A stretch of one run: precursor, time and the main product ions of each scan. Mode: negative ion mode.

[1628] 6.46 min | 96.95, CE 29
96.74: 10000 | 52.75: 243

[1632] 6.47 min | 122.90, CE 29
122.81: 10000 | 77.77: 834 | 104.83: 723 | 59.79: 467 | 103.81: 440 | 58.66: 322 | 93.24: 195 | 93.99: 155 | 56.99: 109 | 91.96: 61

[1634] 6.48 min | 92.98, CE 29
92.74: 10000 | 91.92: 1886

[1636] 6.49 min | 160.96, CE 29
116.71: 10000 | 130.73: 6045 | 100.85: 3662 | 132.85: 3486 | 161.06: 2849 | 112.88: 1860 | 72.84: 1678 | 88.74: 1447 | 142.85: 1123 | 98.75: 1116 | 114.91: 902 | 58.80: 874 | 96.91: 801 | 82.67: 697

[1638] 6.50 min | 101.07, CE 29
100.75: 10000 | 81.89: 104 | 82.88: 59 | 74.91: 2

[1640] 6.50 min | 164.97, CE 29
136.86: 10000 | 101.72: 8257 | 148.95: 4934 | 132.85: 3667 | 146.93: 3296 | 120.87: 3188 | 102.86: 2460 | 165.10: 2426 | 73.77: 2262 | 100.80: 2217 | 135.83: 2216 | 74.91: 1954 | 148.29: 1925 | 131.77: 1420

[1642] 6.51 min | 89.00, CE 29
88.82: 10000 | 87.93: 1216

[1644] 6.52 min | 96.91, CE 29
96.67: 10000 | 52.60: 207

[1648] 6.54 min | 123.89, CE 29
61.75: 10000 | 79.64: 7573 | 123.88: 3506 | 104.90: 2112 | 103.77: 1049 | 91.87: 590 | 92.75: 483 | 105.96: 455 | 90.69: 301 | 59.84: 211

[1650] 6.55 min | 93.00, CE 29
92.77: 10000 | 60.78: 105

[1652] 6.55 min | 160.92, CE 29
116.73: 10000 | 100.85: 5117 | 132.90: 3503 | 130.77: 3481 | 161.00: 1924 | 142.93: 1901 | 72.84: 1545 | 112.91: 1096 | 88.79: 884 | 96.85: 745 | 98.86: 724 | 82.74: 659 | 114.89: 649 | 70.82: 609

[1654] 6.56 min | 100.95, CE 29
100.81: 10000 | 81.76: 238

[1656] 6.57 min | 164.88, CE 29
136.87: 10000 | 101.73: 8862 | 148.89: 4453 | 120.93: 3584 | 135.90: 3491 | 146.90: 2671 | 102.84: 2323 | 132.89: 2278 | 73.67: 2023 | 117.96: 1761 | 131.90: 1710 | 164.84: 1566 | 100.83: 1456 | 74.78: 1371

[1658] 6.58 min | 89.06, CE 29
88.72: 10000 | 75.90: 10

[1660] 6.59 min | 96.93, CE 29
96.68: 10000 | 52.71: 279

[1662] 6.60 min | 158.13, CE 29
158.07: 10000 | 112.86: 182 | 138.94: 134 | 128.87: 71 | 139.84: 64 | 112.02: 53

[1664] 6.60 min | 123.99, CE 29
61.72: 10000 | 79.60: 7036 | 123.84: 3181 | 104.71: 2188 | 78.70: 629 | 91.83: 617 | 92.79: 581 | 103.76: 440 | 105.81: 328 | 59.89: 176

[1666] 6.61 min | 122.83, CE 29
122.86: 10000 | 77.88: 617 | 104.27: 308 | 59.72: 279 | 104.93: 202 | 58.64: 180 | 79.97: 136 | 93.90: 87

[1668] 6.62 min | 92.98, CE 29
92.80: 10000 | 91.92: 1436

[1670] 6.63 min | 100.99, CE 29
100.78: 10000 | 81.81: 175 | 72.87: 113

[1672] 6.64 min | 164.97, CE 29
101.81: 10000 | 136.94: 9360 | 148.83: 5190 | 132.99: 3982 | 120.78: 3728 | 135.79: 2512 | 146.92: 2316 | 164.98: 2178 | 74.68: 2017 | 102.79: 1848 | 100.92: 1757 | 73.79: 1692 | 131.87: 1013 | 119.88: 996

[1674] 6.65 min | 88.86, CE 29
88.74: 10000 | 70.90: 16

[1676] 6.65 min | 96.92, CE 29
96.71: 10000 | 52.70: 233 | 63.90: 8

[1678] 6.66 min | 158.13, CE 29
158.03: 10000 | 112.92: 149 | 138.90: 130 | 140.93: 52

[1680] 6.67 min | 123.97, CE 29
61.64: 10000 | 79.58: 6069 | 123.82: 2808 | 104.81: 1503 | 103.76: 442 | 59.74: 314 | 105.86: 287 | 91.97: 282 | 92.76: 241 | 77.81: 131

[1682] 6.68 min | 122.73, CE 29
122.78: 10000 | 77.87: 1291 | 104.93: 1111 | 103.89: 452 | 59.69: 274 | 58.85: 268 | 76.89: 252 | 79.88: 162

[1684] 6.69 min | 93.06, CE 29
92.82: 10000 | 73.92: 37 | 73.03: 20

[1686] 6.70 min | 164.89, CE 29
101.94: 10000 | 136.91: 9453 | 148.85: 5317 | 132.89: 3306 | 120.91: 3059 | 102.91: 2844 | 146.98: 2639 | 135.85: 2468 | 74.92: 2401 | 165.01: 2380 | 73.79: 2316 | 101.01: 1769 | 60.86: 1644 | 86.85: 1420

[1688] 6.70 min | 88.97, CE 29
88.67: 10000 | 75.94: 9 | 57.90: 3

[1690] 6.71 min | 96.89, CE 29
96.81: 10000 | 52.71: 291

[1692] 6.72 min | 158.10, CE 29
158.07: 10000 | 112.77: 168 | 138.98: 113 | 114.87: 80 | 140.90: 77

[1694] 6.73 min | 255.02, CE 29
255.34: 10000 | 237.15: 2207 | 211.15: 1818 | 241.01: 1498 | 233.04: 1183 | 229.04: 1046 | 250.98: 742 | 132.86: 655 | 191.93: 612 | 241.81: 565 | 242.65: 550 | 232.23: 514 | 234.38: 514 | 194.43: 482

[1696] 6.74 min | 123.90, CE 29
61.66: 10000 | 79.47: 9478 | 123.76: 3215 | 104.75: 1404 | 103.95: 737 | 60.96: 508 | 91.92: 405 | 105.83: 390 | 59.70: 184 | 90.71: 182 | 92.89: 158

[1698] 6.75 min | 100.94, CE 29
100.76: 10000 | 81.91: 154

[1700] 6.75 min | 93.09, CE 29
92.70: 10000 | 73.83: 117 | 60.83: 101 | 58.89: 32

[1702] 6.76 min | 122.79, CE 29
122.84: 10000 | 104.86: 1100 | 103.55: 786 | 77.79: 673 | 59.85: 240 | 93.87: 206

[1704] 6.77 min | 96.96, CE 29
96.70: 10000 | 52.74: 197 | 78.89: 7

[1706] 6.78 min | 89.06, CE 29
88.73: 10000 | 70.98: 19

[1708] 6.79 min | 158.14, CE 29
158.07: 10000 | 112.97: 209 | 138.86: 108 | 112.01: 73 | 114.91: 53

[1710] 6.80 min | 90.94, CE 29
90.86: 10000 | 88.89: 179 | 75.92: 24 | 73.03: 16

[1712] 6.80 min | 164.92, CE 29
101.78: 10000 | 136.93: 6685 | 148.84: 5625 | 132.91: 3418 | 136.07: 3411 | 120.73: 2949 | 165.02: 2856 | 100.74: 2327 | 102.78: 2068 | 74.88: 1953 | 146.98: 1663 | 131.84: 1567 | 73.96: 1409 | 92.96: 1173

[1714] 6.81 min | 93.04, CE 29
92.72: 10000 | 72.85: 123 | 60.78: 118 | 73.90: 108 | 59.95: 37

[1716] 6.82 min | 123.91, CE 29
61.67: 10000 | 79.54: 7939 | 123.92: 2896 | 104.85: 1632 | 103.90: 629 | 105.87: 276 | 92.86: 261 | 91.81: 248 | 59.76: 208 | 78.12: 102

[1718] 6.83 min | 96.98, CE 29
96.72: 10000 | 52.70: 243

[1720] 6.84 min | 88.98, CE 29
88.66: 10000 | 72.91: 2 | 70.88: 2

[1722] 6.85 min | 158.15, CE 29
157.97: 10000 | 138.91: 163 | 112.84: 141 | 129.02: 81 | 140.90: 80 | 139.89: 69

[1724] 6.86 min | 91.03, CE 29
90.76: 10000 | 88.89: 265

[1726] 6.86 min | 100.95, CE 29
100.71: 10000 | 81.84: 193 | 72.75: 116 | 73.99: 16

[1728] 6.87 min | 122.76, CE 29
122.84: 10000 | 59.71: 586 | 77.76: 573 | 104.80: 517 | 103.58: 417 | 93.97: 249 | 92.94: 108

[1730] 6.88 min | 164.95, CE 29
101.82: 10000 | 136.92: 8223 | 120.89: 4407 | 148.96: 4260 | 164.96: 2800 | 102.92: 2778 | 132.89: 2512 | 135.83: 2476 | 146.88: 2440 | 100.82: 1869 | 73.78: 1646 | 92.84: 1525 | 74.80: 1444 | 133.87: 1431

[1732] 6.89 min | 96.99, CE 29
96.73: 10000 | 52.69: 351

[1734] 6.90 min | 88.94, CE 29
88.74: 10000 | 58.96: 9 | 70.95: 3

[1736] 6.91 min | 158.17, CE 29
157.97: 10000 | 112.85: 230 | 138.90: 182 | 140.99: 92 | 129.07: 60

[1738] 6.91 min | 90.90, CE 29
90.75: 10000 | 59.89: 10

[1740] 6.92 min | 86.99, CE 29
86.71: 10000 | 85.64: 840

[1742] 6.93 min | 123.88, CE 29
61.63: 10000 | 79.65: 7627 | 123.91: 3323 | 104.83: 1377 | 78.93: 1060 | 103.87: 693 | 91.74: 505 | 105.72: 292 | 92.67: 179 | 60.04: 114

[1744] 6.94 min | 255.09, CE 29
255.21: 10000 | 241.13: 2034 | 237.23: 1947 | 246.63: 1592 | 243.05: 995 | 211.21: 793 | 236.60: 719 | 209.18: 711 | 225.10: 649 | 227.92: 569 | 232.49: 471 | 193.06: 409 | 179.56: 300 | 195.42: 289

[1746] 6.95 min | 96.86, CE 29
96.71: 10000 | 52.73: 322

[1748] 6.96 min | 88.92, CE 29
88.82: 10000 | 87.94: 1088

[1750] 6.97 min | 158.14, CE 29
158.04: 10000 | 112.89: 230 | 138.95: 183 | 140.99: 74 | 114.00: 53

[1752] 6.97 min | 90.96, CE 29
90.74: 10000 | 88.78: 199 | 70.92: 58

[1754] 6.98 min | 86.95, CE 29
86.66: 10000 | 85.81: 1127

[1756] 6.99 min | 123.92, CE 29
61.70: 10000 | 79.79: 6597 | 123.85: 2515 | 104.99: 1630 | 79.14: 1326 | 104.03: 421 | 105.92: 219 | 92.47: 162

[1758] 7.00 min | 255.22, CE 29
255.35: 10000 | 237.13: 4880 | 242.20: 2437 | 211.10: 1879 | 240.95: 1184 | 234.30: 1117 | 246.96: 1115 | 242.94: 714 | 238.03: 583 | 233.32: 457 | 217.79: 286 | 231.95: 286 | 164.99: 265 | 132.21: 259

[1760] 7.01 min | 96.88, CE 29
96.62: 10000 | 52.67: 309 | 52.05: 18

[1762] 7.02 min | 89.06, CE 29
88.65: 10000 | 87.68: 583

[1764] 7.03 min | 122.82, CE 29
122.91: 10000 | 77.83: 1227 | 104.82: 734 | 103.85: 728 | 59.78: 426 | 61.01: 118

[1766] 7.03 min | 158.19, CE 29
158.05: 10000 | 138.96: 173 | 112.86: 139 | 58.89: 70 | 128.94: 58 | 140.98: 57 | 113.88: 55

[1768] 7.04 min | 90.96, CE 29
90.79: 10000 | 88.83: 155

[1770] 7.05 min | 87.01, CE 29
86.63: 10000 | 86.02: 1815

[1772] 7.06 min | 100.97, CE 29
100.78: 10000 | 81.79: 181 | 72.75: 144 | 82.87: 47

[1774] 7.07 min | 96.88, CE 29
96.85: 10000 | 52.73: 326

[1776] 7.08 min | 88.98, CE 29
88.68: 10000

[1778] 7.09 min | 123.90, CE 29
61.73: 10000 | 79.56: 7300 | 123.79: 3857 | 104.85: 941 | 103.90: 618 | 92.02: 282 | 59.84: 189 | 105.89: 115 | 71.77: 113

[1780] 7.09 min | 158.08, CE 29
158.10: 10000 | 138.99: 267 | 112.95: 178 | 129.07: 76

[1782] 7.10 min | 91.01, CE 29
90.85: 10000 | 70.88: 124 | 88.96: 124

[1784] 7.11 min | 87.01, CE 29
86.74: 10000 | 85.99: 1032

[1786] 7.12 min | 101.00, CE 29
100.80: 10000 | 81.82: 190 | 72.81: 110

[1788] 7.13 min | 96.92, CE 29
96.69: 10000 | 52.75: 362

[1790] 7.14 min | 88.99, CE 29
88.69: 10000 | 87.78: 782

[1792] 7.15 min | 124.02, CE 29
61.70: 10000 | 79.54: 8550 | 123.86: 3091 | 104.79: 1285 | 103.81: 437 | 105.81: 299 | 91.87: 216 | 59.92: 127

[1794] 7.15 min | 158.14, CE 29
158.15: 10000 | 112.93: 241 | 138.94: 168 | 114.08: 115 | 140.89: 79 | 128.93: 61 | 97.00: 51

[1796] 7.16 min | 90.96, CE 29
90.72: 10000 | 88.97: 103

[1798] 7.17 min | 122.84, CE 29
122.85: 10000 | 104.81: 945 | 103.73: 391 | 77.89: 376 | 59.86: 323 | 105.75: 313 | 93.94: 171 | 94.89: 84 | 95.87: 81 | 79.09: 71

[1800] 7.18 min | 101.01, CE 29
100.72: 10000 | 81.85: 146 | 82.87: 80 | 74.89: 7

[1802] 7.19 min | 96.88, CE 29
96.71: 10000 | 52.70: 344

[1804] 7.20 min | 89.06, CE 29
88.82: 10000 | 87.93: 707

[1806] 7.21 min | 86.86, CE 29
86.79: 10000 | 85.84: 1028

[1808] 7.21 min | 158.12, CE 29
157.99: 10000 | 112.88: 222 | 138.90: 126 | 116.97: 65 | 140.04: 62 | 115.91: 60 | 128.91: 59 | 140.92: 57

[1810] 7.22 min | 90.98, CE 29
90.89: 10000 | 88.74: 233

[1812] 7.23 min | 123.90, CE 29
61.74: 10000 | 79.63: 7515 | 123.92: 3074 | 104.86: 751 | 103.85: 732 | 92.93: 253 | 91.80: 234 | 78.44: 202 | 105.72: 117

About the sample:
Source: Nicotiana tabacum
Sample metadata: strain: White Burley; method: LC-MS negative ion mode, Thermo LTQ; material: leaf
Title: M-CMV infected Nicotiana tabacum
